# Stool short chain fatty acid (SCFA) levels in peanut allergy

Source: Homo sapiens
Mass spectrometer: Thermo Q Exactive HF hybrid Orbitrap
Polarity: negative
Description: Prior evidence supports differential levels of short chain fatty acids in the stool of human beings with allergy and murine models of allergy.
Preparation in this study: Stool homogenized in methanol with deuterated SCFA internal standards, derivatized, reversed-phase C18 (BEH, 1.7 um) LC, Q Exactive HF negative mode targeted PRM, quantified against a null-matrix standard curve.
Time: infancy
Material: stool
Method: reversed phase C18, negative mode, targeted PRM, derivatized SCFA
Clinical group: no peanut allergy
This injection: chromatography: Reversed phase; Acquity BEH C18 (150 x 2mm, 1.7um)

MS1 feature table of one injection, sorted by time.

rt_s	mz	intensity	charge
354	367.0954	5.2e4	-
355	315.0951	4.1e4	-
355	252.0991	9.9e5	1
355	288.0760	5.9e4	1
355	366.0921	3.2e5	-
355	320.0866	5.0e4	1
359	341.0894	6.1e4	1
359	191.9458	3.7e4	-
359	215.0096	3.6e4	-
364	168.9887	4.1e4	-
366	233.9537	1.3e5	1
367	266.0786	3.0e4	1
369	353.1470	1.0e5	1
369	467.1399	4.1e4	1
372	168.9887	4.2e4	-
372	421.0106	2.3e4	-
373	171.0656	2.8e4	-
373	321.1142	4.5e4	1
373	419.0130	2.6e4	-
373	238.0832	7.8e4	1
374	352.0766	5.1e4	1
376	257.0682	2.5e5	1
376	371.0613	1.5e5	1
376	353.9591	3.7e4	-
384	220.0362	2.6e4	1
384	266.0785	3.6e4	1
385	154.9729	2.4e4	-
388	292.0579	1.0e5	1
394	266.0785	2.9e4	1
396	197.9628	1.6e5	-
399	430.0872	6.6e4	1
399	316.0941	3.8e4	1
399	362.0999	4.3e4	1
401	302.0785	6.2e4	1
403	432.2369	2.9e4	1
407	187.0971	6.9e4	-
410	366.0558	8.9e4	1
411	252.0627	4.2e5	1
411	320.0503	3.5e4	-
411	206.0569	5.1e4	1
